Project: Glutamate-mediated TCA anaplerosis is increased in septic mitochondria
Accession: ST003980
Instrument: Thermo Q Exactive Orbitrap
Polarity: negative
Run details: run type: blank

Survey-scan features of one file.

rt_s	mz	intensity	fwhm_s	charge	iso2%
1743	297.208	1.3e5	8	-	-
1743	285.208	1.1e6	7	1	-
1743	352.250	6.2e5	6	1	-
1743	149.061	5.3e5	8	-	-
1743	220.147	3.2e5	8	-	-
1743	354.266	2.5e5	13	-	-
1743	443.318	1.6e5	4	-	-
1743	303.159	1.5e5	9	-	-
1743	381.266	1.4e5	5	-	-
1744	257.132	8.9e5	6	1	32
1744	238.146	6.2e5	7	1	-
1744	255.198	6.1e5	9	1	-
1744	302.235	5.6e5	6	-	-
1744	441.371	5.5e5	6	1	-
1744	255.241	4.8e5	13	-	-
1744	313.214	1.9e5	6	-	-
1744	403.238	1.5e5	5	-	-
1744	349.191	1.2e5	6	-	-
1745	129.092	2.5e5	7	-	-
1745	287.224	3.1e5	8	-	-
1745	267.197	1.6e5	16	-	-
1746	413.303	1.6e5	8	-	-
1746	593.491	1.3e5	7	-	-
1746	394.217	1.5e5	5	-	-
1746	389.259	1.3e5	10	-	-
1746	421.236	1.3e5	4	-	-
1746	401.303	1.2e5	9	-	-
1747	358.240	2.7e6	8	1	-
1747	311.198	2.4e5	7	-	-
1747	383.256	1.8e6	6	1	-
1747	531.476	2.3e5	63	-	-
1747	262.182	1.3e5	12	-	-
1748	128.108	2.2e6	7	1	-
1748	359.085	2.6e5	6	-	-
1748	607.507	2.0e5	6	1	-
1748	85.030	1.3e5	38	-	-
1749	222.151	1.5e6	6	1	-
1749	315.255	9.7e5	7	1	-
1749	387.243	4.0e5	8	-	-
1749	229.182	3.2e5	9	-	-
1749	268.229	1.9e5	7	-	-
1749	367.214	1.6e5	7	-	-
1749	309.208	1.5e5	12	-	-
1749	393.252	1.2e5	5	-	-
1749	361.251	3.8e5	6	1	-
1749	419.233	3.0e5	7	-	-
1749	208.135	2.9e5	7	-	-
1749	264.198	2.2e5	12	-	-
1749	328.250	1.5e5	8	-	-
1750	415.330	2.2e5	6	-	-
1751	355.309	2.7e5	6	-	-
1751	393.297	1.9e5	19	-	-
1751	636.533	1.3e5	44	-	-
1751	243.197	2.6e5	8	-	-
1751	681.652	1.6e5	39	1	-
1751	198.187	1.4e5	8	-	-
1751	343.297	1.4e5	5	-	-
1752	501.444	3.3e5	44	-	-
1752	270.208	2.1e5	13	-	-
1752	213.075	1.4e5	9	-	-
1752	330.266	1.2e5	8	-	-
1752	267.217	1.2e5	8	-	-
1753	423.324	7.8e5	6	1	-
1753	306.208	3.2e5	8	1	-
1753	326.235	6.7e5	7	1	-
1753	417.335	3.6e5	10	-	-
1753	371.245	1.7e5	5	-	-
1754	365.282	3.7e5	13	1	-
1754	354.266	5.0e5	6	1	-
1754	332.272	4.1e5	14	-	-
1755	251.166	4.0e5	7	1	-
1756	213.075	1.4e5	16	-	-
1756	268.193	2.3e5	9	-	-
1756	255.242	2.1e5	5	-	-
1757	703.603	1.8e5	7	1	-
1757	371.329	2.1e6	6	1	-
1757	453.332	2.2e5	6	-	-
1757	169.124	1.2e5	9	-	-
1758	129.092	3.0e5	7	-	-
1758	309.256	2.2e5	6	-	-
1758	365.246	1.4e5	7	-	-
1758	499.377	1.3e5	5	-	-
1758	405.254	1.3e5	8	-	-
1758	277.029	1.3e5	42	-	-
1758	502.447	1.3e5	30	-	-
1759	265.148	2.3e6	2	-	-
1759	369.277	7.3e5	7	1	-
1759	243.191	6.8e5	6	1	-
1759	375.280	2.3e5	16	-	-
1759	350.235	1.8e5	9	-	-
1759	400.327	1.6e5	10	-	-
1759	271.192	1.4e5	12	-	-
1759	411.288	1.3e5	20	-	-
1760	288.219	9.9e5	6	1	-
1760	337.287	4.7e5	9	-	-
1761	399.324	5.8e5	14	-	-
1761	393.296	1.9e5	7	-	-
1761	347.152	3.1e5	5	-	-
1761	381.277	1.6e5	7	-	-
1762	266.148	2.8e5	5	-	-
1762	194.119	1.6e5	6	-	-
1763	375.266	3.8e5	5	1	-
1763	322.240	1.5e5	7	-	-
1763	347.235	2.0e5	6	-	-
1763	462.393	1.3e5	49	-	-
1764	302.235	2.7e6	5	1	-
1764	297.219	8.1e5	7	1	-
1764	241.182	1.9e5	7	-	-
1764	384.238	1.6e5	10	-	-
1764	313.214	1.4e5	7	-	-
1764	357.277	1.3e5	13	-	-
1764	185.155	9.2e5	10	1	-
1765	235.018	1.2e5	68	-	-
1766	334.240	1.6e5	8	-	-
1767	415.319	2.6e5	8	1	-
1767	417.277	1.2e5	7	-	-
1767	415.355	6.4e5	9	1	-
1767	479.387	4.1e5	8	-	-
1767	291.161	1.9e5	7	-	-
1767	427.283	1.8e5	7	-	-
1767	391.276	1.6e5	15	-	-
1767	283.192	1.5e5	6	-	-
1768	142.124	9.2e5	8	1	-
1768	309.154	7.9e5	14	1	-
1768	299.235	3.8e5	8	-	-
1769	346.261	9.1e5	7	1	-
1769	495.325	1.3e5	8	-	-
1769	480.390	1.2e5	7	-	-
1770	269.213	2.0e6	10	1	-
1770	393.296	2.0e5	16	-	-
1770	508.414	1.8e5	5	-	-
1771	429.371	4.6e5	7	1	-
1771	257.241	2.1e5	40	-	-
1771	372.256	6.0e5	6	1	-
1771	629.429	1.7e5	9	-	-
1772	379.157	8.1e5	9	1	-
1772	212.166	7.7e5	12	1	-
1772	183.012	4.1e5	9	-	-
1772	344.245	3.1e5	10	1	-
1772	298.154	2.7e5	10	-	-
1772	806.643	2.1e5	10	1	-
1772	213.075	1.5e5	5	-	-
1772	492.383	1.3e5	39	-	-
1772	74.290	1.2e5	8	-	-
1772	247.171	5.9e5	8	1	-
1772	251.052	1.5e5	82	-	-
1772	397.259	1.4e5	5	-	-
1773	315.255	1.4e6	6	1	-
1773	418.305	8.0e5	8	1	-
1773	393.283	6.6e5	6	1	-
1773	313.239	5.4e5	8	1	-
1773	653.469	5.3e5	5	1	-
1773	401.315	2.1e5	6	-	-
1773	582.461	1.6e5	8	-	-
1774	256.240	1.0e6	7	1	-
1774	515.420	4.6e5	7	1	-
1774	459.356	1.9e5	6	-	-
1774	359.293	1.6e5	8	-	-
1774	302.235	6.4e5	5	1	-
1774	313.182	1.8e5	6	-	-
1774	443.387	1.4e5	17	-	-
1775	213.075	1.5e5	4	-	-
1776	369.277	1.3e6	7	1	-
1776	317.213	3.0e5	6	-	-
1776	405.254	2.6e5	5	-	-
1776	465.335	2.1e5	7	-	-
1776	558.421	1.4e5	108	-	-
1777	277.182	5.5e5	9	1	-
1777	333.256	4.7e5	6	1	-
1777	377.295	2.7e5	6	-	-
1777	371.293	2.4e5	20	-	-
1778	401.340	1.3e6	8	1	-
1778	268.193	2.0e5	7	-	-
1778	169.124	1.7e5	8	-	-
1778	463.386	1.3e5	49	-	-
1778	212.071	1.3e5	10	-	-
1778	197.155	6.0e5	9	1	-
1778	433.358	2.5e5	16	-	-
1778	198.187	1.5e5	7	-	-
1779	457.403	1.7e6	21	1	5
1779	299.224	5.3e5	6	1	-
1779	213.075	1.6e5	3	-	-
1779	393.296	2.3e5	11	-	-
1779	267.159	1.8e5	6	-	-
1780	185.155	2.6e6	6	1	-
1780	324.255	2.3e5	6	-	-
1780	399.360	1.5e5	6	-	-
1780	487.441	1.4e5	41	-	-
1780	459.328	1.4e5	53	-	-
1781	571.482	2.2e5	31	-	-
1782	491.379	2.8e5	83	-	-
1782	423.324	1.6e5	7	-	-
1783	393.296	2.3e5	6	-	-
1783	85.030	1.3e5	60	-	-
1783	486.437	7.5e5	45	-	-
1783	544.462	1.8e5	23	-	-
1783	213.075	1.4e5	6	-	-
1784	508.487	6.5e5	28	-	-
1784	348.240	2.9e5	6	-	-
1784	265.229	2.8e5	9	-	-
